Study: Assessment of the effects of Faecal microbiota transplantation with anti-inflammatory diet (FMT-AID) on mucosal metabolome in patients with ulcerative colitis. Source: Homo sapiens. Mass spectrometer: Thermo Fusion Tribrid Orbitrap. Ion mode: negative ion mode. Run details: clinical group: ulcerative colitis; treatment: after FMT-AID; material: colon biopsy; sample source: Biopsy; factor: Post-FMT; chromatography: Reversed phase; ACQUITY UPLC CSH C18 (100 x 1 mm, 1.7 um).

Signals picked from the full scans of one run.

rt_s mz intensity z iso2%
49 172.8425 8.5e4 - -
49 314.9933 6.2e4 - -
49 258.0387 5.9e4 - -
49 398.8865 4.4e4 - -
49 462.9625 3.9e4 - -
49 342.0710 3.7e4 - -
49 95.9904 2.0e4 - -
51 241.0122 8.6e4 - -
51 98.9737 8.3e4 - -
51 149.0454 5.8e4 - -
51 409.0404 5.7e4 - -
51 365.0492 4.3e4 - -
51 518.1368 2.7e4 - -
53 568.1291 9.7e4 - -
53 383.0471 8.8e4 - -
53 371.0152 8.6e4 - -
53 196.9509 7.5e4 - -
53 226.9965 7.2e4 - -
53 390.9008 7.1e4 - -
53 763.1932 6.9e4 1 -
53 504.0531 6.2e4 - -
53 161.0627 5.8e4 - -
53 391.0282 5.4e4 - -
53 361.0182 5.4e4 - -
53 364.9449 5.1e4 - -
53 390.0812 4.7e4 - -
53 379.0286 4.6e4 - -
53 500.1261 4.3e4 - -
53 386.9738 3.4e4 - -
53 154.9751 2.9e4 - -
53 169.8336 2.5e4 - -
53 294.9279 2.5e4 - -
53 207.0683 2.5e4 - -
53 343.0203 2.2e4 - -
53 391.0650 2.0e4 - -
53 484.9871 1.9e4 - -
53 321.0231 1.9e4 - -
53 194.9769 1.7e4 - -
53 268.9162 1.7e4 - -
53 342.0081 1.6e4 - -
53 533.0683 1.5e4 - -
54 258.9754 8.7e4 - -
54 259.0674 8.3e4 - -
54 489.0421 8.0e4 - -
54 296.9694 7.6e4 - -
54 357.0139 7.1e4 - -
54 137.8918 5.8e4 - -
54 178.9425 5.3e4 - -
54 406.0671 4.5e4 - -
54 197.8951 4.3e4 - -
54 80.9666 4.1e4 - -
54 250.9729 4.0e4 - -
54 429.0585 3.7e4 - -
54 306.9982 3.5e4 - -
56 394.9553 8.6e4 - -
56 412.8825 8.5e4 - -
56 429.0207 8.3e4 - -
56 152.0023 8.3e4 - -
56 132.9002 8.2e4 - -
56 304.0343 7.6e4 - -
56 356.9906 7.3e4 - -
56 280.9836 6.3e4 - -
56 290.0885 5.8e4 - -
56 266.9586 5.0e4 - -
56 319.0437 4.8e4 - -
56 549.0634 4.4e4 - -
56 260.9338 4.3e4 - -
56 381.8119 4.3e4 - -
56 192.9674 4.2e4 - -
56 438.9815 4.2e4 - -
56 198.9180 4.1e4 - -
56 574.9357 3.9e4 - -
56 310.9941 3.7e4 - -
56 252.9054 3.7e4 - -
56 424.9662 3.6e4 - -
56 617.0301 3.5e4 - -
56 399.0098 3.2e4 - -
56 552.9538 3.2e4 - -
56 132.9234 3.1e4 - -
56 306.9394 3.0e4 - -
56 181.9001 2.9e4 - -
56 124.9913 2.7e4 - -
56 298.9267 2.4e4 - -
56 496.0032 2.3e4 - -
56 330.8706 2.2e4 - -
56 158.9253 2.2e4 - -
56 170.9969 2.2e4 - -
56 210.9105 2.0e4 - -
56 394.9915 1.8e4 - -
56 138.8900 1.7e4 - -
56 180.9558 1.5e4 - -
58 378.9815 9.4e4 - -
58 294.9992 9.0e4 - -
58 476.9585 7.5e4 - -
58 701.1921 6.9e4 - -
58 118.9483 6.3e4 - -
58 459.0678 6.2e4 - -
58 298.9107 5.5e4 - -
58 358.9480 5.5e4 - -
58 560.0793 4.7e4 - -
58 319.8116 4.6e4 - -
58 194.9279 4.5e4 - -
58 290.0367 4.3e4 - -
58 261.8054 4.3e4 - -
58 388.0653 4.3e4 - -
58 326.0651 4.3e4 - -
58 190.9517 3.7e4 - -
58 396.8876 3.6e4 - -
58 303.8166 3.6e4 - -
58 159.9652 3.1e4 - -
58 321.8086 2.9e4 - -
58 305.8136 2.4e4 - -
58 382.0312 2.4e4 - -
58 365.8168 2.3e4 - -
58 326.9796 1.9e4 - -
58 416.9371 1.9e4 - -
58 445.8877 1.8e4 - -
58 82.9788 1.8e4 - -
58 287.8217 1.7e4 - -
58 298.0183 1.6e4 - -
58 417.0205 1.5e4 - -
60 252.9733 8.2e4 - -
60 303.0125 4.5e4 - -
60 363.0336 3.8e4 - -
60 214.9963 3.4e4 - -
60 167.8367 3.2e4 - -
60 232.9396 3.1e4 - -
60 350.9503 3.0e4 - -
60 343.0520 2.2e4 - -
61 257.8792 7.6e4 - -
61 244.0228 6.8e4 - -
61 333.0228 6.4e4 - -
61 132.9961 5.8e4 - -
61 71.0137 5.7e4 - -
61 259.8763 4.7e4 - -
61 221.9026 4.5e4 - -
61 190.9730 3.3e4 - -
61 295.8529 2.6e4 - -
61 201.0055 1.9e4 - -
63 301.0434 9.6e4 - -
63 230.0356 7.5e4 - -
63 259.0318 7.4e4 - -
63 171.0062 6.3e4 - -
63 300.0400 5.9e4 - -
63 133.0310 5.7e4 - -
63 174.0408 4.2e4 - -
63 90.9938 3.8e4 - -
63 582.0748 3.5e4 - -
63 197.8391 3.4e4 - -
65 233.0082 5.3e4 - -
65 293.8560 2.6e4 - -
65 399.0464 2.5e4 - -
65 333.8954 1.9e4 - -
65 279.0044 1.3e4 - -
65 236.9784 1.3e4 - -
65 213.0171 1.1e4 - -
67 146.9619 2.9e4 - -
67 307.0481 2.1e4 - -
67 318.9604 2.1e4 - -
67 208.8670 1.8e4 - -
67 230.9443 1.5e4 - -
67 252.8755 1.3e4 - -
69 194.9373 9.0e4 - -
69 221.8346 8.2e4 - -
69 200.9335 6.2e4 - -
69 223.8316 5.3e4 - -
69 152.9958 4.5e4 - -
69 143.9703 3.3e4 - -
69 273.8241 2.8e4 - -
69 271.8270 2.8e4 - -
69 206.8700 2.6e4 - -
69 268.8704 2.6e4 - -
69 78.9187 2.2e4 - -
69 80.9167 2.1e4 - -
69 460.9636 1.8e4 - -
69 411.0562 1.5e4 - -
69 156.9907 1.3e4 - -
69 160.0299 1.3e4 - -
70 154.8687 2.7e4 - -
70 152.0231 2.0e4 - -
70 224.8428 1.3e4 - -
70 151.0297 1.3e4 - -
70 188.8661 1.1e4 - -
70 151.8741 1.1e4 - -
70 247.8076 8.8e3 - -
72 115.0207 9.7e4 - -
72 161.0262 5.5e4 - -
72 318.9784 3.1e4 - -
72 114.0243 2.8e4 - -
72 318.9968 2.8e4 - -
72 239.8211 1.7e4 - -
72 275.8896 1.5e4 - -
72 399.0830 1.2e4 - -
72 126.9981 1.1e4 - -
72 140.9958 1.0e4 - -
74 245.8105 8.1e4 - -
74 503.0925 3.6e4 - -
74 281.0199 3.3e4 - -
74 140.9303 2.6e4 - -
74 362.9866 2.5e4 - -
